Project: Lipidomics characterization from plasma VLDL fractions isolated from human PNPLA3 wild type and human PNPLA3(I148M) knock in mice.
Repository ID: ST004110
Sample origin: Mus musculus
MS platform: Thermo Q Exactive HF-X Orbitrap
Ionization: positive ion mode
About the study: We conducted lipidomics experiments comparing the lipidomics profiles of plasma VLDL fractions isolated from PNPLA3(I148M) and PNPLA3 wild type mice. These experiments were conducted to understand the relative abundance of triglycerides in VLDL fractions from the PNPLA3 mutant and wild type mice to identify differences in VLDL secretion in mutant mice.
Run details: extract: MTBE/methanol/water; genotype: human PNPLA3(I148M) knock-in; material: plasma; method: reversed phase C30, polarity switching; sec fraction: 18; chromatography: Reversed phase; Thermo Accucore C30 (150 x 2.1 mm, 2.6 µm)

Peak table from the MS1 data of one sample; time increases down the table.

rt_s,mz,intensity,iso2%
111,385.3786,1.2e5,-
112,312.2295,4.6e5,-
112,291.2314,2.8e5,-
112,355.2351,2.6e5,-
112,311.2091,2.3e5,-
113,211.1097,2.4e5,-
113,330.1798,1.5e5,-
113,289.1536,1.4e5,-
113,313.1431,1.3e5,-
113,326.2687,1.2e5,-
113,252.1957,1.1e5,-
117,443.4206,1.4e5,-
118,378.3209,4.1e5,-
118,316.3209,1.6e5,-
118,421.2324,1.3e5,-
118,288.2531,4.8e5,-
118,301.1408,3.2e5,-
118,302.3052,2.7e5,-
118,383.2039,1.1e5,-
118,664.4636,9.9e4,-
119,265.1429,1.0e5,-
120,324.2166,2.2e5,-
123,475.4471,4.6e5,-
124,576.4112,1.7e5,-
124,620.4373,1.5e5,-
127,532.3847,1.9e5,-
127,488.3583,1.8e5,-
127,308.2792,1.2e5,-
127,457.4171,1.1e5,-
127,291.2527,1.0e5,-
128,484.3846,1.8e5,-
128,444.3318,1.4e5,-
128,528.4110,1.3e5,-
128,400.3059,1.0e5,-
131,440.3583,2.0e5,-
132,258.2791,1.4e5,-
133,501.4626,3.8e5,-
133,396.3322,1.5e5,-
135,577.3847,3.2e5,-
136,343.3682,1.5e5,-
136,332.3309,1.4e5,-
137,269.2088,1.5e5,-
139,398.9941,1.3e5,-
140,403.2327,4.9e5,-
140,425.2144,4.4e5,-
147,369.3837,1.5e5,-
148,329.2104,1.8e5,-
150,445.4364,4.1e5,-
150,215.2199,1.3e5,-
151,298.2739,1.2e5,-
153,429.4051,1.4e5,-
154,289.2373,1.2e5,-
154,482.3246,1.3e5,-
154,306.2635,1.2e5,-
154,546.4005,1.0e5,-
155,311.2191,1.1e5,-
157,502.3742,1.2e5,-
159,458.3475,1.2e5,-
160,310.2738,1.1e5,-
162,293.2472,3.7e5,-
163,315.2293,2.6e5,-
163,266.2841,1.9e5,-
163,275.2368,1.5e5,-
164,455.4206,1.1e5,-
166,291.2315,1.3e5,-
167,228.2322,3.1e5,-
171,284.3309,2.6e5,-
171,261.0657,3.4e5,-
171,256.0867,1.9e5,-
171,201.0083,1.3e5,-
172,380.9468,1.2e5,-
176,503.4782,3.3e5,-
178,286.3101,3.7e5,-
181,619.4444,3.3e5,-
185,311.2554,1.6e5,-
188,242.2841,2.1e5,-
191,312.3258,2.6e5,-
191,485.4676,1.3e5,-
192,496.3399,1.4e5,-
201,551.3811,4.5e5,-
201,720.5262,1.6e5,-
201,371.3993,1.2e5,-
202,652.4186,4.2e5,-
202,469.3135,3.9e5,-
202,305.1569,1.5e5,-
203,268.2997,4.5e5,-
203,242.2477,1.1e5,-
204,529.3618,1.2e5,-
204,676.4999,2.5e5,-
205,632.4735,4.8e5,-
207,297.2400,2.2e5,-
210,486.3459,1.1e5,-
213,425.2873,2.2e5,-
214,420.3322,2.3e5,-
215,441.9998,1.1e5,-
215,483.3679,1.0e5,-
218,439.3415,3.4e5,-
219,383.2789,1.1e5,-
220,637.3055,2.8e5,-
220,395.3155,1.5e5,-
220,461.3237,1.5e5,-
220,352.2845,1.4e5,-
220,339.2523,1.4e5,-
222,417.2974,4.6e5,-
222,440.3720,1.3e5,-
223,368.3156,1.2e5,-
252,447.2484,1.4e5,-
252,299.2581,1.4e5,-
252,425.2665,1.1e5,-
253,554.1763,2.3e5,-
253,407.2555,1.7e5,-
258,285.2980,2.8e5,-
260,371.1011,1.5e5,-
260,555.1766,1.2e5,-
267,368.4249,1.7e5,-
267,314.3415,2.8e5,-
280,650.4392,2.6e5,-
286,270.3154,1.8e5,-
294,256.0867,1.5e5,-
294,476.3068,1.3e5,-
294,266.2226,1.1e5,-
297,524.3710,1.1e5,-
301,325.2711,2.6e5,-
307,448.3375,1.1e5,-
316,305.1572,1.9e5,-
321,383.4441,4.3e5,-
335,269.2106,1.2e5,-
335,424.2819,1.2e5,-
336,430.3641,3.8e5,-
336,270.2426,2.4e5,-
336,386.3264,1.1e5,-
336,227.2117,1.0e5,-
337,431.3843,4.8e5,-
337,474.3903,4.3e5,-
337,209.1536,4.0e5,-
337,208.1696,1.7e5,-
344,261.1307,3.5e5,-
344,305.1570,3.3e5,-
351,608.4736,1.1e5,-
357,564.4474,1.2e5,-
362,520.4212,1.8e5,-
367,339.2868,4.2e5,-
367,628.1951,3.1e5,39
367,317.3049,1.2e5,-
367,476.3948,1.1e5,-
387,488.3946,1.2e5,-
393,601.4716,2.0e5,-
393,776.5730,1.7e5,-
393,368.4250,1.0e5,-
397,717.6124,1.8e5,-
398,398.3626,1.0e5,-
399,541.4508,2.6e5,-
401,673.5292,1.8e5,-
403,659.5136,3.3e5,-
403,678.4708,1.5e5,-
403,487.3608,1.1e5,-
404,571.4614,4.3e5,-
404,319.2841,1.6e5,-
404,477.4781,1.0e5,-
405,644.4948,4.9e5,-
405,834.6150,1.3e5,-
406,746.5626,4.4e5,-
406,688.5209,3.9e5,-
406,333.1525,1.0e5,-
406,385.2924,1.0e5,-
407,672.5257,4.8e5,-
407,732.5467,2.9e5,-
407,469.3929,2.1e5,-
407,717.5558,1.5e5,-
407,327.2015,1.0e5,-
407,368.3158,1.0e5,-
408,820.5994,1.0e5,-
409,454.2926,4.1e5,-
409,436.3417,2.8e5,-
409,803.5436,1.5e5,-
409,452.3581,1.3e5,-
409,392.3367,1.1e5,-
409,450.3579,1.1e5,-
410,479.3481,2.7e5,-
410,429.2401,2.1e5,-
410,435.3218,1.3e5,-
410,370.3316,1.2e5,-
410,572.4641,1.2e5,-
410,432.2387,9.9e4,-
411,703.5403,2.7e5,-
411,420.3680,2.1e5,-
411,279.1580,1.4e5,-
411,529.3252,1.3e5,-
411,496.3852,1.2e5,-
411,528.4377,1.1e5,-
411,339.0513,1.0e5,-
412,378.3578,1.0e5,-
413,645.4981,2.0e5,-
413,453.3979,2.0e5,-
413,339.3733,1.1e5,-
414,790.5893,2.6e5,-
414,220.9346,1.1e5,-
415,381.3403,1.4e5,-
415,323.1825,1.2e5,-
415,429.3186,1.1e5,-
